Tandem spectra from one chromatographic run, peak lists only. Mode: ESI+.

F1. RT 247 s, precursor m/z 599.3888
strong: m/z 345.1838 / 346.1880 / 471.2758 / 596.3575
medium: m/z 344.1776 / 347.1876 / 470.2706 / 472.2775 / 597.3624
weak: m/z 84.0454 / 84.0829 / 86.0981 / 89.0610 / 116.0703 / 120.0838 / 126.0938 / 129.1022 / 133.0869 / 136.0761 / 144.0805 / 146.0990 / 166.0892 / 167.0903 / 177.1143 / 180.1030 / 221.1398 / 255.1602 / 273.1461 / 304.1749 / 327.1799 / 348.1913 / 370.1479 / 465.2208 / 469.2758 / 473.2717 / 595.3607

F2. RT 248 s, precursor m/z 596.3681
strong: m/z 344.1829
medium: m/z 343.1757 / 345.1867 / 468.2622 / 469.2682 / 470.2778 / 593.3481 / 594.3527
weak: m/z 166.0918 / 180.1068 / 271.1514 / 285.1681 / 325.1641 / 346.1906 / 347.1935 / 471.2824 / 472.2851 / 596.3687

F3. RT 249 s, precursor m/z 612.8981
strong: m/z 365.1583
medium: m/z 84.0842 / 86.0990 / 110.0733 / 120.0842 / 129.1072 / 133.0914 / 177.1171 / 202.0915 / 313.1572 / 321.1697 / 325.1641 / 366.1633 / 490.2432 / 491.2574
weak: m/z 70.0686 / 80.0581 / 89.0636 / 91.0582 / 102.0578 / 130.0509 / 144.0833 / 148.0807 / 156.0840 / 175.1213 / 190.0871 / 199.1329 / 245.1372 / 367.1646 / 368.0913 / 446.2686 / 489.2243 / 492.2652 / 580.2720 / 611.3365

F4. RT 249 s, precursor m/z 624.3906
strong: m/z 622.0462
medium: m/z 540.0211
weak: m/z 331.9649 / 393.9827 / 413.9898 / 415.9841 / 456.0000 / 476.0078 / 478.0036 / 541.0209 / 558.0323

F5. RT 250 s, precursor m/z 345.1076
strong: m/z 315.0601 / 345.1075
medium: m/z 283.0687 / 284.0771 / 287.0648 / 299.0637 / 301.0797 / 311.0643 / 312.0713 / 313.0797 / 316.0640 / 329.0753 / 330.0822
weak: m/z 135.0468 / 137.0266 / 150.0353 / 151.0434 / 153.0229 / 181.0172 / 255.0728 / 256.0799 / 267.0721 / 271.0694 / 282.0602 / 285.0807 / 286.0567 / 288.0672 / 297.0462 / 300.0667 / 302.0824 / 313.0434 / 314.0435 / 314.0818 / 317.0664 / 327.0605 / 331.0850

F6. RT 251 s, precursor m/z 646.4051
strong: m/z 133.0908
medium: m/z 80.0574 / 86.0996 / 87.0495 / 89.0632 / 102.0709 / 110.0750 / 120.0854 / 124.0847 / 129.1057 / 136.0805 / 173.1317 / 177.1195 / 221.1476 / 395.1716
weak: m/z 112.0914 / 132.1056 / 134.0960 / 144.0833 / 146.0984 / 166.0943 / 179.1222 / 188.1059 / 201.1249 / 229.1573 / 243.1458 / 398.1204 / 522.1987 / 530.2699 / 570.3174

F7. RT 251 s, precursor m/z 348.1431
strong: m/z 177.0505 / 180.0503 / 223.0569
medium: m/z 124.0777 / 136.0789 / 152.0554 / 166.0883 / 198.0613 / 205.0454 / 224.0598 / 316.0579
weak: m/z 125.0804 / 135.0287 / 137.0429 / 138.0948 / 148.0798 / 149.0809 / 150.0376 / 153.0579 / 163.0358 / 164.0406 / 164.0738 / 178.0384 / 178.0536 / 179.0414 / 181.0515 / 206.0517 / 225.0553 / 284.0762 / 285.0779 / 288.0611 / 301.0690 / 302.0777 / 315.0551 / 330.0698 / 346.1047

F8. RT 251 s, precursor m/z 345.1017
strong: m/z 223.0557 / 315.0555 / 345.1013
medium: m/z 152.0566 / 166.0875 / 177.0514 / 180.0505 / 198.0601 / 205.0467 / 284.0711 / 285.0753 / 287.0608 / 299.0612 / 301.0759 / 311.0599 / 312.0698 / 329.0702 / 330.0779
weak: m/z 124.0764 / 133.1033 / 135.0261 / 136.0787 / 137.0282 / 150.0354 / 153.0598 / 163.0352 / 229.1391 / 271.0647 / 283.0664 / 286.0587 / 288.0630 / 300.0652 / 313.0393 / 313.0736 / 316.0549 / 331.0830

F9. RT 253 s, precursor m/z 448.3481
strong: m/z 430.3376
medium: m/z 128.0727 / 431.3410
weak: m/z 100.0772 / 140.1084 / 156.1037 / 161.1350 / 255.2140 / 273.2260 / 432.3443

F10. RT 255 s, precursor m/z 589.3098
strong: m/z 464.2238 / 465.2297 / 466.2389
medium: m/z 299.1429 / 299.1784 / 333.1892 / 343.1687 / 346.1965 / 348.2127 / 392.2032 / 405.2122 / 406.2188 / 421.2433 / 467.2420 / 589.3109
weak: m/z 86.0985 / 120.0823 / 136.0773 / 255.1199 / 297.1272 / 300.1479 / 300.1821 / 301.1573 / 334.1935 / 344.1701 / 347.2005 / 349.2142 / 393.2063 / 404.2075 / 407.2217 / 422.2450 / 447.2247 / 448.2164 / 468.2438 / 485.2398 / 532.2781

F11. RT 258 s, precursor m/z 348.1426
strong: m/z 223.0564
medium: m/z 124.0778 / 148.0766 / 152.0558 / 166.0886 / 177.0511 / 180.0497 / 198.0623
weak: m/z 91.0567 / 126.0935 / 135.0274 / 136.0783 / 138.0927 / 139.0935 / 145.1019 / 163.0350 / 164.0714 / 167.0928 / 178.0345 / 178.0535 / 181.0523 / 205.0453 / 224.0568 / 225.0522 / 235.1497

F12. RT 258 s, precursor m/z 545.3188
strong: m/z 421.2434
medium: m/z 271.1480 / 297.1641 / 298.1701 / 406.2175 / 419.2260 / 420.2350 / 422.2457 / 545.3198
weak: m/z 86.0972 / 110.0724 / 129.1051 / 180.1020 / 237.1353 / 272.1516 / 295.1356 / 296.1526 / 299.1721 / 373.1388 / 403.1907 / 404.2019 / 405.2127 / 407.2220 / 408.2243 / 409.2188 / 418.2213 / 423.2489 / 428.2815 / 543.3005

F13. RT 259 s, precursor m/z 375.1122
strong: m/z 345.0652
medium: m/z 346.0685 / 360.0883 / 375.1120
weak: m/z 183.0310 / 211.0269 / 273.0451 / 299.0595 / 300.0627 / 302.0470 / 314.0816 / 317.0699 / 327.0544 / 328.0587 / 329.0719 / 330.0420 / 331.0849 / 347.0713 / 361.0923

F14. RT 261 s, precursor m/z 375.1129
strong: m/z 345.0654
medium: m/z 346.0693 / 360.0891 / 375.1124
weak: m/z 183.0318 / 211.0273 / 273.0432 / 285.0439 / 299.0600 / 300.0623 / 302.0463 / 313.0771 / 314.0838 / 317.0698 / 327.0545 / 328.0598 / 329.0715 / 330.0425 / 331.0867 / 347.0706 / 361.0923

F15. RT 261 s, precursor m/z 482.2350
strong: m/z 358.1566 / 359.1643
medium: m/z 271.1485 / 299.1424 / 330.1625 / 331.1704 / 360.1680
weak: m/z 124.0792 / 135.0680 / 152.0727 / 166.0892 / 179.0979 / 180.1026 / 211.1259 / 226.1131 / 239.1207 / 241.1373 / 253.1370 / 257.1333 / 269.1347 / 270.1429 / 272.1507 / 281.1319 / 285.1257 / 297.1269 / 300.1447 / 313.1611 / 314.1667 / 329.1558 / 332.1745 / 333.1735 / 341.1534 / 357.1498 / 361.1677 / 454.2420 / 482.2333

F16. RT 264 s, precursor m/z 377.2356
strong: m/z 345.0666 / 377.2343
medium: m/z 261.1871 / 360.0874
weak: m/z 91.0570 / 110.0699 / 129.1054 / 153.0979 / 171.1210 / 211.0261 / 315.0689 / 327.0566 / 330.0417 / 346.0693 / 347.0672 / 359.2249 / 375.1160 / 375.2214

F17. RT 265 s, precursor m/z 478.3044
strong: m/z 380.3364
medium: m/z 381.3399 / 398.3472 / 399.3499 / 478.3043
weak: m/z 299.1431 / 330.1625 / 331.1705 / 358.1582 / 359.1641 / 382.3437 / 400.3568 / 476.3812

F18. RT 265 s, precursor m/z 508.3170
strong: m/z 121.0669
medium: m/z 89.0617 / 122.0713 / 133.0883 / 165.0929 / 177.1141
weak: m/z 91.0564 / 93.0711 / 103.0592 / 110.0743 / 120.0849 / 134.0901 / 137.0611 / 148.0825 / 166.0969 / 209.1205 / 221.1396 / 273.1457 / 299.1443 / 353.2556 / 356.1472 / 373.1391 / 433.1498 / 474.3631 / 491.2871 / 492.2900

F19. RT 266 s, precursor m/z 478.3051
strong: m/z 380.3364
medium: m/z 381.3400 / 398.3473 / 399.3510 / 478.3045
weak: m/z 299.1417 / 330.1631 / 331.1699 / 358.1566 / 359.1649 / 382.3447 / 400.3543

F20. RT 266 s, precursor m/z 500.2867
strong: m/z 380.3370 / 500.2865
medium: m/z 381.3411
weak: m/z 86.0978 / 98.0978 / 129.1041 / 161.1324 / 354.1848 / 382.3457 / 398.3481 / 399.3514 / 417.3635 / 497.3199 / 498.3156

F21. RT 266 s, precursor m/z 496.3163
strong: m/z 380.3366 / 398.3477
medium: m/z 161.1344 / 381.3390 / 399.3512 / 416.3600 / 496.3164
weak: m/z 70.0661 / 84.0820 / 86.0983 / 98.0964 / 104.0535 / 110.0736 / 124.1139 / 129.1042 / 133.1042 / 136.0780 / 145.1022 / 159.1199 / 229.0943 / 235.1045 / 255.1828 / 255.2123 / 256.2155 / 258.1918 / 273.2229 / 287.1728 / 312.2003 / 333.2243 / 345.1749 / 353.1847 / 380.2713 / 400.3455 / 417.3621 / 418.3642 / 464.2242

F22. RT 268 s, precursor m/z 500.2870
strong: m/z 380.3375 / 382.3503 / 500.2878
medium: m/z 345.1484 / 381.3388 / 383.3542
weak: m/z 84.0830 / 86.0978 / 98.0984 / 104.0548 / 110.0708 / 120.0838 / 124.0785 / 157.1060 / 182.0851 / 185.1016 / 291.1595 / 301.1572 / 346.1527 / 359.1681 / 398.3525 / 399.3500 / 417.3584 / 467.2218 / 497.3115 / 498.3329

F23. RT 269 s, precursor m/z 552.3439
strong: m/z 121.0666
medium: m/z 89.0620 / 129.1043 / 133.0880 / 147.0832 / 165.0932 / 177.1141 / 300.1801
weak: m/z 110.0750 / 122.0713 / 136.0785 / 166.1003 / 171.0829 / 183.1152 / 209.1303 / 299.1808 / 301.1867 / 302.1837 / 425.2668 / 549.3293 / 552.3521

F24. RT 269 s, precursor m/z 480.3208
strong: m/z 382.3524
medium: m/z 380.3359 / 383.3550
weak: m/z 337.1183 / 353.1183 / 354.1248 / 355.1316 / 358.1552 / 359.1641 / 381.3407 / 384.3581 / 398.3476 / 399.3505 / 400.3627 / 478.3032 / 480.3177

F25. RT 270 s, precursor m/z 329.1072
strong: m/z 270.0565 / 298.0511
medium: m/z 268.0750 / 271.0609 / 285.0783 / 299.0601 / 316.0626 / 329.1072
weak: m/z 107.0892 / 134.0381 / 135.0466 / 136.0174 / 181.0141 / 213.0589 / 240.0896 / 242.0597 / 267.0689 / 269.0879 / 273.0439 / 283.0642 / 286.0810 / 287.0593 / 295.0663 / 296.0728 / 297.0770 / 300.0631 / 313.0692 / 314.0844 / 315.0593 / 317.0679

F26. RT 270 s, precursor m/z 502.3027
strong: m/z 382.3520 / 502.3011
medium: m/z 331.1710 / 376.1070 / 380.3319 / 383.3563 / 467.2104 / 468.2107 / 500.2899
weak: m/z 84.0828 / 129.1028 / 147.1156 / 175.1187 / 194.9400 / 203.1085 / 243.1801 / 345.1547 / 384.3587 / 452.1860 / 500.1877

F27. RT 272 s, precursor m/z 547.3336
strong: m/z 299.1795
medium: m/z 300.1846 / 547.3323
weak: m/z 301.1892 / 422.2487 / 423.2575 / 424.2600 / 425.2722

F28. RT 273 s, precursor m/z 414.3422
strong: m/z 414.3434
medium: m/z 112.0774 / 161.1360 / 255.2152 / 273.2285 / 394.3191 / 412.3274
weak: m/z 107.0507 / 111.0808 / 119.0858 / 120.0813 / 138.0901 / 147.1191 / 228.1506

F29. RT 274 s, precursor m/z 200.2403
strong: m/z 200.2405
medium: m/z 116.1449
weak: m/z 117.1490

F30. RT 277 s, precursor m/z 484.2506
strong: m/z 359.1658
medium: m/z 345.1489 / 360.1679
weak: m/z 81.0713 / 129.1056 / 165.0704 / 173.0965 / 227.1203 / 253.1441 / 284.1213 / 285.1256 / 299.1459 / 300.1532 / 317.1585 / 346.1530 / 361.1746 / 371.2631 / 484.2499

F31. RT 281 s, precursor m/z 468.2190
strong: m/z 408.1978 / 468.2187
medium: m/z 271.1117 / 272.1172 / 287.1430 / 288.1488 / 299.1435 / 331.1324 / 343.1353 / 390.1861 / 391.1736 / 395.1891 / 409.2025
weak: m/z 199.0886 / 227.1199 / 229.1379 / 243.1534 / 253.1023 / 273.1260 / 283.1135 / 284.1172 / 300.1466 / 301.1572 / 332.1409 / 334.1562 / 335.1660 / 344.1392 / 348.1768 / 363.1773 / 377.1774 / 380.1691 / 392.1769 / 407.1999 / 410.2062 / 450.2062 / 451.2089

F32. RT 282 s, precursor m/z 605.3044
strong: m/z 299.1434 / 452.2246 / 480.2187
medium: m/z 166.0886 / 300.1472 / 453.2283 / 462.2081 / 463.2113 / 481.2234 / 587.2932 / 588.2961
weak: m/z 148.0775 / 149.0829 / 167.0914 / 229.1358 / 255.1528 / 271.1504 / 273.1281 / 273.1627 / 285.1293 / 289.1570 / 291.1743 / 301.1583 / 341.1537 / 380.2045 / 389.1814 / 390.1830 / 392.2014 / 408.1954 / 416.2021 / 434.2171 / 454.2295 / 464.2198 / 482.2264 / 483.2315 / 589.2985

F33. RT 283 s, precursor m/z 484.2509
strong: m/z 359.1642
medium: m/z 345.1500 / 360.1697
weak: m/z 129.1029 / 140.1061 / 173.1362 / 182.0850 / 227.1216 / 285.1273 / 289.1616 / 299.1447 / 301.1533 / 329.1588 / 337.2589 / 344.1453 / 346.1572 / 347.1532 / 361.1772 / 362.1820 / 484.2487

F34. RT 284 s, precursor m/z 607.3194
strong: m/z 166.0889
medium: m/z 148.0783 / 167.0912 / 273.1629 / 291.1758 / 299.1435 / 301.1599 / 452.2247 / 462.2101 / 480.2188 / 481.2228 / 587.2930
weak: m/z 86.0986 / 106.0663 / 129.1063 / 138.0939 / 149.0809 / 150.0942 / 168.1059 / 274.1686 / 275.1798 / 289.1584 / 292.1821 / 293.1914 / 300.1458 / 302.1628 / 341.1463 / 357.1505 / 359.1611 / 408.1978 / 453.2249 / 463.2127 / 464.2207 / 482.2339 / 588.2981 / 607.3202

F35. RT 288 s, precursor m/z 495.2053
strong: m/z 495.2039
medium: m/z 395.2653
weak: m/z 84.0820 / 91.0563 / 133.1013 / 147.1195 / 167.1118 / 182.0536 / 201.1268 / 229.0744 / 333.1698 / 355.2645 / 372.1766 / 451.2151 / 492.3267 / 493.2258

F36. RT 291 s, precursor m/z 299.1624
strong: m/z 150.0397
medium: m/z 109.0128 / 151.0446 / 256.1186 / 299.1621
weak: m/z 118.0693 / 119.0756 / 120.0835 / 133.1054 / 136.0229 / 152.0376 / 161.1094 / 176.0575 / 193.0824 / 197.1389 / 213.0635 / 257.1222

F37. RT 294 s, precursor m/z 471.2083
strong: m/z 161.0619 / 425.2012
medium: m/z 133.0661 / 162.0667 / 175.0768 / 175.1127 / 187.0792 / 205.0532 / 213.0954 / 407.1908 / 426.2071 / 471.2100
weak: m/z 95.0148 / 135.0839 / 145.1040 / 147.0830 / 147.1162 / 157.0673 / 159.0833 / 159.1191 / 187.1163 / 197.0980 / 201.0938 / 214.0998 / 215.1065 / 229.1258 / 277.1295 / 279.1417 / 335.1687 / 339.2030 / 365.1825 / 367.1963 / 368.1999 / 393.1784 / 427.2179 / 453.1962

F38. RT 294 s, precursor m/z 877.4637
strong: m/z 629.3058 / 877.4600
medium: m/z 630.3075 / 753.3800
weak: m/z 120.0851 / 201.1312 / 215.1425 / 282.1524 / 302.1563 / 399.2063 / 464.2345 / 487.1964 / 513.2989 / 557.2920 / 586.2835 / 631.3143 / 639.3871 / 682.3835 / 754.3788 / 755.3831 / 755.4240 / 875.4478

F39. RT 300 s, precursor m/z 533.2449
strong: m/z 161.0624
medium: m/z 95.0147 / 133.0668 / 162.0659 / 173.0984 / 175.0782 / 185.0992 / 187.0778 / 197.0990 / 199.1142 / 205.0524 / 215.1099 / 227.1104 / 243.1056 / 321.1895 / 341.2162 / 349.1843 / 351.1989 / 367.1951 / 369.2103 / 395.1903
weak: m/z 105.0714 / 135.0828 / 147.0824 / 157.1031 / 159.0834 / 169.1033 / 171.1192 / 211.1126 / 213.0944 / 225.0952 / 249.1211 / 255.1422 / 409.2055 / 411.2227 / 413.2026

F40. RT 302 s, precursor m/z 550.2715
strong: m/z 161.0627
medium: m/z 105.0717 / 111.0816 / 133.0664 / 133.1025 / 162.0657 / 175.0777 / 185.0988 / 187.0783 / 187.1136 / 197.0979 / 205.0540 / 211.1147 / 213.0933 / 215.1077 / 217.1271 / 227.1114 / 237.1314 / 241.1277 / 243.1036 / 255.1413 / 263.1462 / 279.1435 / 321.1913 / 339.2005 / 341.2167 / 349.1820 / 351.2013 / 367.1992 / 369.2082 / 385.2053 / 409.2059
weak: m/z 217.0907 / 303.1783 / 391.1961 / 413.2018

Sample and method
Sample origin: Homo sapiens
MS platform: maXis
Preparation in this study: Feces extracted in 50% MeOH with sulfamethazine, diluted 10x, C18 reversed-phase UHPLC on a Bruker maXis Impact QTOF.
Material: feces
Clinical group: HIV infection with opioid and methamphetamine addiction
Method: C18 RP-UHPLC, Bruker maXis Impact
Extract: 50% methanol
Treatment: with buffer
Title: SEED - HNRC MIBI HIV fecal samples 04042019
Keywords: CMI, SEED, HIV, fecal, Human
